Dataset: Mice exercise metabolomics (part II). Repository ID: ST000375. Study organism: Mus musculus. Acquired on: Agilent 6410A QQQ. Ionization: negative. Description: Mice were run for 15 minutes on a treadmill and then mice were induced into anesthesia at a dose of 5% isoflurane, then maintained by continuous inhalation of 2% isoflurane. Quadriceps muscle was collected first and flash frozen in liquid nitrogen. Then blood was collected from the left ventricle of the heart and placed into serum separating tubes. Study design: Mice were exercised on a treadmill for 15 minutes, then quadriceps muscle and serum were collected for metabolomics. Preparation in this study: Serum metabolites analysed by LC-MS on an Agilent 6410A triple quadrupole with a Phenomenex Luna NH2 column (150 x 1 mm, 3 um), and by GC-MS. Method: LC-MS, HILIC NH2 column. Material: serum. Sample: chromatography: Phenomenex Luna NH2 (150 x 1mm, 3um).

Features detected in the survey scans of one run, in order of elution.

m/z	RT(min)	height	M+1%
260.928	25.43	1.3e3	-
157.127	25.44	1.3e3	-
211.937	25.44	9.2e2	-
259.930	25.46	1.9e3	-
297.831	25.46	1.2e3	-
253.028	25.46	1.2e3	-
274.886	25.48	1.3e3	-
219.853	25.48	7.0e2	-
195.039	25.49	8.3e2	-
270.942	25.49	7.6e2	-
297.827	25.51	1.4e3	-
248.976	25.51	1.4e3	-
198.960	25.51	9.1e2	-
263.058	25.53	9.9e2	-
174.062	25.53	8.4e2	-
171.143	25.53	7.7e2	-
261.061	25.54	1.8e3	-
186.977	25.54	1.4e3	-
350.865	25.54	8.0e2	-
412.826	25.54	7.2e2	-
255.826	25.56	1.2e3	-
162.844	25.56	1.1e3	-
173.081	25.56	9.1e2	-
285.106	25.58	1.8e3	-
253.022	25.58	1.0e3	-
197.812	25.61	1.5e3	-
285.052	25.61	1.2e3	-
160.845	25.61	9.2e2	-
272.889	25.63	1.3e3	-
197.818	25.64	1.4e3	-
186.982	25.66	1.4e3	-
274.891	25.68	1.4e3	-
248.053	25.68	8.9e2	-
397.868	25.71	1.1e3	-
880.023	25.71	9.8e2	-
441.878	25.71	8.0e2	-
253.022	25.73	1.2e3	-
248.980	25.74	1.4e3	-
198.960	25.74	9.8e2	-
116.967	25.74	9.6e2	-
370.871	25.76	1.0e3	-
313.911	25.79	1.5e3	-
255.826	25.79	1.3e3	-
160.848	25.79	1.2e3	-
439.878	25.79	1.0e3	-
137.941	25.79	7.4e2	-
299.826	25.81	1.1e3	-
275.112	25.81	7.1e2	-
156.950	25.83	1.8e3	-
338.901	25.84	1.9e3	-
260.928	25.84	1.5e3	-
380.912	25.84	1.1e3	-
263.060	25.84	9.6e2	-
293.896	25.84	9.1e2	-
352.866	25.84	7.5e2	-
219.850	25.88	9.2e2	-
290.907	25.88	8.3e2	-
283.273	25.89	1.4e3	-
290.914	25.89	1.0e3	-
257.823	25.91	1.0e3	-
318.895	25.91	8.1e2	-
357.001	25.91	7.8e2	-
195.813	25.93	1.0e3	-
199.808	25.93	8.2e2	-
173.079	25.94	8.4e2	-
299.828	25.96	1.1e3	-
253.025	25.96	1.1e3	-
255.828	25.98	1.2e3	-
230.919	25.98	1.0e3	-
196.998	25.98	7.8e2	-
313.912	25.99	1.6e3	-
248.975	25.99	1.4e3	-
370.872	25.99	1.1e3	-
285.106	26.01	1.7e3	-
285.057	26.01	1.1e3	-
352.863	26.01	9.6e2	-
366.891	26.03	1.7e3	-
299.823	26.03	1.2e3	-
176.985	26.03	7.3e2	-
439.883	26.04	9.7e2	-
174.064	26.04	9.6e2	-
270.939	26.04	7.1e2	-
370.879	26.06	7.6e2	-
208.077	26.08	1.8e3	-
325.025	26.08	1.2e3	-
143.113	26.08	8.3e2	-
121.036	26.08	6.9e2	-
211.940	26.09	9.8e2	-
230.924	26.13	1.2e3	-
263.057	26.13	7.7e2	-
253.020	26.14	1.1e3	-
294.892	26.14	7.3e2	-
197.813	26.16	1.4e3	-
230.920	26.16	1.0e3	-
473.847	26.16	7.1e2	-
285.102	26.18	1.6e3	-
325.024	26.18	1.2e3	-
177.047	26.18	1.2e3	-
318.890	26.18	8.5e2	-
260.924	26.19	1.7e3	-
289.913	26.19	9.9e2	-
370.872	26.19	9.8e2	-
196.910	26.21	1.5e3	-
806.990	26.21	9.7e2	-
365.896	26.21	9.6e2	-
209.940	26.23	1.8e3	-
272.888	26.24	1.2e3	-
285.056	26.24	1.1e3	-
256.241	26.24	8.2e2	-
274.887	26.26	1.2e3	-
294.896	26.26	7.8e2	-
315.908	26.26	7.5e2	-
439.880	26.28	9.1e2	-
214.919	26.29	1.8e3	-
276.937	26.29	1.5e3	-
193.059	26.31	1.3e3	-
208.074	26.33	1.5e3	-
152.942	26.34	8.3e2	-
134.899	26.34	7.8e2	-
192.074	26.34	7.3e2	-
395.876	26.36	1.0e3	-
311.918	26.39	1.9e3	-
477.264	26.39	7.1e2	-
276.938	26.41	1.5e3	-
397.869	26.41	1.4e3	-
198.961	26.41	1.1e3	-
272.890	26.43	1.3e3	-
209.071	26.43	1.1e3	-
248.054	26.43	9.8e2	-
274.887	26.44	1.5e3	-
253.022	26.46	9.5e2	-
289.914	26.48	1.0e3	-
333.802	26.48	7.5e2	-
257.825	26.51	1.2e3	-
162.842	26.51	1.0e3	-
356.998	26.51	7.9e2	-
299.826	26.53	1.2e3	-
1040.043	26.53	1.1e3	-
705.992	26.53	8.6e2	-
338.902	26.54	1.8e3	-
198.958	26.54	1.4e3	-
160.847	26.54	1.4e3	-
195.040	26.54	7.5e2	-
221.847	26.54	7.2e2	-
325.028	26.56	1.3e3	-
263.057	26.56	7.6e2	-
186.976	26.58	1.3e3	-
442.869	26.58	7.6e2	-
208.075	26.61	1.7e3	-
276.938	26.63	1.2e3	-
460.240	26.63	7.4e2	-
285.107	26.68	1.8e3	-
311.916	26.68	1.6e3	-
186.980	26.68	1.5e3	-
195.816	26.68	1.5e3	-
157.132	26.68	1.5e3	-
177.049	26.68	1.1e3	-
259.826	26.68	9.8e2	-
248.054	26.68	9.2e2	-
259.928	26.69	1.8e3	-
160.850	26.69	1.7e3	-
311.914	26.71	1.5e3	-
290.911	26.71	8.8e2	-
194.944	26.73	1.4e3	-
329.931	26.73	1.1e3	-
442.874	26.73	9.3e2	-
357.004	26.73	7.8e2	-
479.271	26.73	7.3e2	-
137.941	26.74	7.8e2	-
461.277	26.76	1.5e3	-
162.844	26.76	1.4e3	-
486.256	26.78	8.5e2	-
432.268	26.78	7.7e2	-
299.823	26.79	1.6e3	-
199.811	26.79	9.1e2	-
333.805	26.79	9.0e2	-
531.302	26.79	6.9e2	-
299.828	26.81	1.8e3	-
313.917	26.81	1.4e3	-
274.889	26.81	9.9e2	-
195.042	26.81	7.5e2	-
477.271	26.83	1.6e3	-
473.277	26.83	1.0e3	-
197.000	26.83	8.7e2	-
530.318	26.83	7.9e2	-
397.867	26.83	7.1e2	-
661.375	26.84	1.3e3	-
211.943	26.86	1.2e3	-
463.277	26.86	1.1e3	-
327.028	26.86	1.1e3	-
546.319	26.86	8.2e2	-
809.452	26.86	8.2e2	47
195.044	26.86	7.2e2	-
417.199	26.86	7.0e2	-
416.275	26.88	1.3e3	-
475.304	26.88	1.0e3	-
275.112	26.88	9.9e2	-
462.267	26.88	8.0e2	-
406.257	26.88	7.9e2	-
315.259	26.88	7.8e2	-
